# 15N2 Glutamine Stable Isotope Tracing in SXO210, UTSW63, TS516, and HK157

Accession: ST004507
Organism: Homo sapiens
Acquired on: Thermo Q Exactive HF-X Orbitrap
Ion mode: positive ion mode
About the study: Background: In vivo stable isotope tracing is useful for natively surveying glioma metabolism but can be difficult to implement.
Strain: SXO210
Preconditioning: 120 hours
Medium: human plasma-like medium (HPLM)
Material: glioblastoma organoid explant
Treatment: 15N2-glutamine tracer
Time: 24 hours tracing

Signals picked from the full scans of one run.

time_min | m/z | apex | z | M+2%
7.89 | 122.081 | 6.5e6 | - | -
7.89 | 84.044 | 2.2e6 | 1 | -
7.89 | 149.068 | 1.9e6 | - | -
7.91 | 106.086 | 4.8e8 | 1 | -
7.91 | 88.076 | 4.0e7 | 1 | -
7.91 | 85.042 | 2.7e7 | - | -
7.91 | 107.090 | 2.0e7 | 1 | -
7.91 | 70.065 | 1.9e6 | - | -
7.93 | 85.042 | 3.8e7 | 1 | -
7.93 | 130.050 | 2.1e7 | - | -
7.97 | 131.047 | 8.4e7 | 1 | -
7.99 | 149.071 | 2.1e8 | 1 | -
7.99 | 147.077 | 3.8e7 | 1 | 4
7.99 | 130.050 | 2.6e7 | 1 | 13
7.99 | 148.074 | 1.6e7 | 1 | 59
7.99 | 84.044 | 7.9e6 | - | -
7.99 | 171.052 | 2.6e6 | 1 | -
7.99 | 172.073 | 1.6e6 | 1 | -
7.99 | 187.026 | 1.6e6 | - | -
7.99 | 365.105 | 1.5e6 | - | -
8.01 | 131.047 | 1.1e8 | 1 | -
8.01 | 85.042 | 3.3e7 | 1 | -
8.02 | 106.086 | 2.2e8 | - | -
8.04 | 104.071 | 4.7e6 | - | -
8.08 | 122.081 | 8.1e6 | - | -
8.10 | 88.076 | 1.0e7 | - | -
8.10 | 118.061 | 5.2e6 | - | -
8.10 | 144.982 | 1.6e6 | - | -
8.12 | 106.086 | 1.5e8 | - | -
8.12 | 132.077 | 3.3e7 | - | -
8.12 | 118.086 | 1.5e7 | - | -
8.12 | 104.071 | 1.2e7 | 1 | -
8.12 | 150.112 | 5.4e6 | - | -
8.12 | 90.091 | 4.7e6 | - | -
8.12 | 95.060 | 3.5e6 | - | -
8.12 | 86.060 | 1.9e6 | - | -
8.14 | 76.039 | 9.2e6 | - | -
8.14 | 83.060 | 4.5e6 | 1 | -
8.14 | 133.061 | 2.4e6 | - | -
8.18 | 104.071 | 6.1e6 | - | -
8.20 | 90.091 | 7.3e6 | - | -
8.22 | 118.061 | 8.1e7 | 1 | -
8.22 | 76.039 | 1.7e7 | 1 | -
8.23 | 118.061 | 8.0e7 | 1 | -
8.23 | 122.081 | 1.9e7 | - | -
8.23 | 132.077 | 1.4e7 | - | -
8.25 | 156.077 | 5.0e6 | - | -
8.27 | 122.081 | 1.8e7 | - | -
8.31 | 106.050 | 9.7e6 | 1 | -
8.31 | 90.091 | 9.6e6 | 1 | -
8.31 | 216.063 | 4.1e6 | 1 | -
8.35 | 348.070 | 3.9e6 | 1 | -
8.39 | 184.073 | 1.8e8 | 1 | -
8.39 | 159.076 | 1.1e7 | 1 | -
8.39 | 262.050 | 8.7e6 | 1 | 2
8.39 | 206.055 | 2.4e6 | 1 | -
8.41 | 176.103 | 2.4e7 | 1 | -
8.41 | 90.091 | 1.8e7 | - | -
8.42 | 308.091 | 7.5e7 | 1 | 2
8.42 | 148.061 | 6.1e7 | - | -
8.42 | 84.045 | 1.0e7 | - | -
8.42 | 309.088 | 3.2e6 | - | -
8.42 | 144.982 | 1.7e6 | - | -
8.44 | 84.044 | 1.8e7 | - | -
8.44 | 130.050 | 1.6e7 | - | -
8.44 | 149.058 | 8.6e6 | - | -
8.46 | 85.041 | 2.7e6 | 1 | -
8.48 | 330.073 | 1.1e7 | 1 | 3
8.48 | 346.046 | 6.1e6 | 1 | 5
8.50 | 148.061 | 2.4e8 | 1 | -
8.50 | 84.045 | 4.1e7 | 1 | -
8.50 | 212.095 | 4.1e7 | 1 | 2
8.50 | 102.055 | 1.0e7 | 1 | -
8.50 | 131.047 | 2.9e6 | 1 | -
8.52 | 130.050 | 3.8e7 | 1 | -
8.52 | 162.076 | 2.1e7 | - | -
8.54 | 84.045 | 4.0e7 | 1 | -
8.58 | 144.066 | 2.0e7 | 1 | -
8.58 | 122.081 | 1.5e7 | - | -
8.58 | 156.077 | 4.7e6 | - | -
8.58 | 116.071 | 2.7e6 | - | -
8.60 | 162.076 | 8.0e7 | 1 | -
8.60 | 98.060 | 3.8e6 | 1 | -
8.60 | 163.073 | 2.7e6 | 1 | -
8.61 | 122.081 | 1.6e7 | - | -
8.63 | 90.091 | 8.8e6 | - | -
8.69 | 90.091 | 7.8e6 | - | -
8.71 | 331.044 | 3.2e6 | 1 | -
8.71 | 315.079 | 1.6e6 | 1 | -
8.73 | 118.086 | 7.3e6 | - | -
8.75 | 122.081 | 1.8e7 | - | -
8.75 | 104.071 | 1.6e6 | - | -
8.79 | 83.061 | 4.1e6 | - | -
8.79 | 150.113 | 3.4e6 | - | -
8.79 | 149.023 | 2.1e6 | - | -
8.79 | 144.982 | 1.7e6 | - | -
8.82 | 142.027 | 3.9e6 | - | -
8.84 | 90.092 | 4.4e6 | - | -
8.84 | 83.061 | 3.2e6 | - | -
8.90 | 277.140 | 1.6e7 | 1 | -
8.90 | 142.027 | 6.3e6 | 1 | -
8.92 | 122.081 | 2.1e7 | 1 | 2
8.92 | 203.052 | 2.9e6 | 1 | -
8.92 | 250.051 | 2.6e6 | 1 | 3
8.94 | 156.077 | 1.2e7 | 1 | -
8.94 | 118.086 | 8.6e6 | - | -
8.94 | 234.077 | 4.6e6 | 1 | 1
8.94 | 83.060 | 3.9e6 | - | -
8.94 | 110.071 | 2.6e6 | - | -
8.94 | 106.086 | 2.3e6 | - | -
8.94 | 104.071 | 1.9e6 | - | -
8.96 | 122.081 | 1.8e7 | - | -
9.00 | 90.091 | 3.4e6 | - | -
9.02 | 88.076 | 2.1e6 | - | -
9.09 | 83.061 | 3.9e6 | - | -
9.17 | 132.077 | 1.1e7 | 1 | -
9.19 | 350.015 | 7.2e6 | 1 | 1
9.19 | 315.080 | 5.9e6 | 1 | -
9.19 | 156.077 | 5.3e6 | - | -
9.27 | 122.081 | 1.6e7 | - | -
9.27 | 104.071 | 1.5e6 | - | -
9.34 | 118.086 | 7.6e6 | - | -
9.34 | 95.060 | 2.8e6 | - | -
9.34 | 106.086 | 1.7e6 | - | -
9.36 | 83.061 | 3.9e6 | - | -
9.52 | 122.081 | 1.4e7 | - | -
9.52 | 83.061 | 3.5e6 | - | -
9.56 | 83.061 | 3.4e6 | - | -
9.58 | 132.077 | 4.1e6 | - | -
9.61 | 118.086 | 6.7e6 | - | -
9.63 | 171.149 | 1.6e6 | - | -
9.67 | 95.061 | 2.9e6 | - | -
9.67 | 88.076 | 2.2e6 | - | -
9.69 | 122.081 | 1.5e7 | - | -
9.69 | 83.061 | 3.7e6 | - | -
9.69 | 144.982 | 1.5e6 | - | -
9.69 | 104.071 | 1.4e6 | - | -
9.71 | 118.086 | 6.8e6 | - | -
9.91 | 118.086 | 6.8e6 | - | -
9.94 | 95.060 | 2.8e6 | - | -
9.96 | 118.086 | 9.1e6 | - | -
9.96 | 150.113 | 4.4e6 | - | -
9.96 | 83.060 | 3.6e6 | - | -
9.96 | 88.076 | 2.3e6 | - | -
9.96 | 106.086 | 2.0e6 | - | -
9.96 | 112.087 | 1.6e6 | - | -
9.98 | 122.081 | 1.5e7 | - | -
10.16 | 122.081 | 1.5e7 | - | -
10.16 | 118.086 | 7.9e6 | - | -
10.16 | 95.060 | 3.0e6 | - | -
10.20 | 118.086 | 7.1e6 | - | -
10.31 | 171.149 | 1.5e6 | - | -
10.33 | 83.060 | 3.3e6 | - | -
10.35 | 95.060 | 2.8e6 | - | -
10.37 | 122.081 | 1.3e7 | - | -
10.39 | 118.086 | 7.4e6 | - | -
10.39 | 106.086 | 1.8e6 | - | -
10.43 | 122.081 | 1.4e7 | - | -
10.55 | 122.081 | 1.2e7 | - | -
10.62 | 315.080 | 4.2e6 | 1 | 1
10.64 | 293.098 | 9.6e6 | 1 | -
10.68 | 137.071 | 6.0e6 | - | -
10.74 | 137.071 | 6.9e6 | - | -
10.74 | 83.060 | 2.5e6 | - | -
10.74 | 95.060 | 2.5e6 | - | -
10.84 | 118.086 | 7.6e6 | - | -
10.86 | 88.076 | 2.0e6 | - | -
10.88 | 137.071 | 8.6e6 | 1 | -
10.90 | 83.060 | 2.3e6 | - | -
10.92 | 95.060 | 2.4e6 | - | -
10.95 | 171.149 | 1.4e6 | - | -
11.05 | 118.086 | 6.7e6 | - | -
11.07 | 132.077 | 3.5e6 | 1 | -
11.11 | 122.081 | 1.2e7 | - | -
11.11 | 118.086 | 6.1e6 | - | -
11.11 | 150.113 | 3.9e6 | - | -
11.13 | 95.060 | 3.1e6 | - | -
11.23 | 122.081 | 1.3e7 | - | -
11.23 | 88.076 | 2.2e6 | - | -
11.25 | 112.087 | 1.8e6 | - | -
11.27 | 137.071 | 4.0e6 | - | -
11.29 | 118.086 | 7.7e6 | - | -
11.29 | 150.113 | 4.3e6 | - | -
11.29 | 95.060 | 3.2e6 | - | -
11.29 | 133.097 | 1.7e6 | 1 | -
11.36 | 88.076 | 1.8e6 | - | -
11.40 | 83.061 | 1.7e6 | - | -
11.48 | 88.076 | 1.5e6 | - | -
11.50 | 122.081 | 9.8e6 | - | -
11.54 | 118.086 | 7.4e6 | - | -
11.58 | 122.081 | 1.2e7 | - | -
11.58 | 118.086 | 7.2e6 | - | -
11.58 | 83.060 | 2.3e6 | - | -
11.58 | 156.077 | 1.9e6 | - | -
11.58 | 112.087 | 1.7e6 | - | -
11.58 | 88.076 | 1.7e6 | - | -
11.85 | 83.061 | 2.1e6 | - | -
11.87 | 118.086 | 9.5e6 | - | -
11.89 | 150.113 | 2.7e6 | - | -
11.97 | 150.113 | 4.4e6 | - | -
11.97 | 95.061 | 3.6e6 | - | -
11.97 | 88.076 | 1.9e6 | - | -
11.97 | 156.077 | 1.8e6 | - | -
11.97 | 114.066 | 1.7e6 | 1 | -
11.97 | 106.086 | 1.6e6 | - | -
12.09 | 118.086 | 5.1e6 | - | -
12.11 | 122.081 | 1.6e7 | - | -
12.24 | 118.086 | 1.0e7 | - | -
12.24 | 132.077 | 7.7e6 | 1 | -
12.24 | 88.076 | 2.4e6 | - | -
12.32 | 95.060 | 3.3e6 | - | -
12.32 | 83.060 | 2.3e6 | - | -
12.32 | 88.076 | 1.9e6 | - | -
12.40 | 122.081 | 1.9e7 | - | -
12.42 | 150.113 | 5.6e6 | - | -
12.42 | 147.113 | 2.9e6 | 1 | -
12.44 | 175.119 | 2.1e6 | - | -
12.44 | 104.071 | 2.0e6 | - | -
12.46 | 122.081 | 2.6e7 | 1 | -
12.46 | 88.076 | 2.5e6 | - | -
12.57 | 118.086 | 1.4e7 | - | -
12.57 | 150.113 | 8.0e6 | - | -
12.57 | 95.060 | 5.5e6 | - | -
12.57 | 112.087 | 4.2e6 | - | -
12.57 | 83.060 | 3.5e6 | - | -
12.57 | 88.076 | 3.2e6 | - | -
12.57 | 171.113 | 1.5e6 | - | -
12.61 | 74.097 | 1.7e6 | - | -
12.65 | 95.060 | 4.8e6 | - | -
12.67 | 175.119 | 3.8e7 | 1 | -
12.67 | 88.076 | 2.5e6 | - | -
12.67 | 83.060 | 2.4e6 | - | -
12.69 | 122.081 | 2.1e7 | - | -
12.71 | 118.086 | 1.0e7 | - | -
12.79 | 118.086 | 5.4e6 | - | -
12.83 | 95.060 | 5.3e6 | - | -
12.83 | 83.060 | 2.5e6 | - | -
12.83 | 74.097 | 2.2e6 | 1 | -
12.83 | 106.086 | 1.9e6 | - | -
12.85 | 122.081 | 2.4e7 | - | -
12.90 | 122.081 | 2.5e7 | - | -
12.92 | 112.087 | 2.8e6 | - | -
12.96 | 88.076 | 2.9e6 | - | -
12.98 | 118.086 | 1.6e7 | - | -
12.98 | 95.060 | 6.4e6 | - | -
12.98 | 344.058 | 1.9e6 | 1 | 3
13.00 | 212.095 | 3.4e7 | 1 | 2
13.00 | 122.081 | 2.7e7 | - | -
13.00 | 322.076 | 4.6e6 | 1 | 2
13.02 | 104.071 | 1.9e6 | - | -
13.10 | 104.071 | 2.2e6 | - | -
13.11 | 83.060 | 3.3e6 | - | -
13.11 | 88.076 | 3.1e6 | - | -
13.11 | 106.086 | 1.8e6 | - | -
13.11 | 118.123 | 1.8e6 | - | -
13.11 | 171.113 | 1.5e6 | - | -
13.13 | 132.077 | 6.9e6 | - | -
13.25 | 132.077 | 1.8e6 | - | -
13.31 | 122.081 | 2.8e7 | - | -
13.33 | 118.086 | 1.2e7 | - | -
13.33 | 95.060 | 7.4e6 | - | -
13.33 | 104.071 | 2.0e6 | - | -
13.33 | 83.060 | 2.0e6 | - | -
13.40 | 122.081 | 2.1e7 | - | -
13.42 | 95.061 | 4.4e6 | - | -
13.50 | 122.081 | 2.8e7 | - | -
13.50 | 83.060 | 2.1e6 | - | -
13.62 | 132.077 | 1.9e6 | - | -
13.65 | 122.081 | 2.7e7 | - | -
13.67 | 118.086 | 1.0e7 | - | -
13.77 | 112.087 | 3.2e6 | - | -
13.77 | 88.076 | 2.6e6 | - | -
13.77 | 104.071 | 2.2e6 | - | -
13.81 | 122.081 | 2.6e7 | - | -
13.89 | 95.060 | 5.2e6 | - | -
13.92 | 118.086 | 1.0e7 | - | -
13.98 | 122.081 | 2.6e7 | - | -
13.98 | 118.086 | 1.1e7 | - | -
13.98 | 112.087 | 2.8e6 | - | -
14.04 | 118.086 | 1.2e7 | - | -
14.04 | 95.061 | 6.0e6 | - | -
14.04 | 83.060 | 1.9e6 | - | -
14.06 | 122.081 | 2.8e7 | 1 | -
14.08 | 104.071 | 2.1e6 | 1 | -
14.27 | 186.034 | 4.3e6 | - | -
14.33 | 83.060 | 1.8e6 | - | -
14.41 | 118.086 | 9.5e6 | - | -
14.42 | 122.081 | 3.0e7 | - | -
14.42 | 150.113 | 7.2e6 | - | -
14.42 | 95.060 | 6.3e6 | - | -
14.42 | 88.076 | 2.8e6 | - | -
14.44 | 118.086 | 1.3e7 | - | -
14.48 | 462.146 | 2.3e6 | - | -
14.48 | 445.119 | 2.1e6 | 1 | -
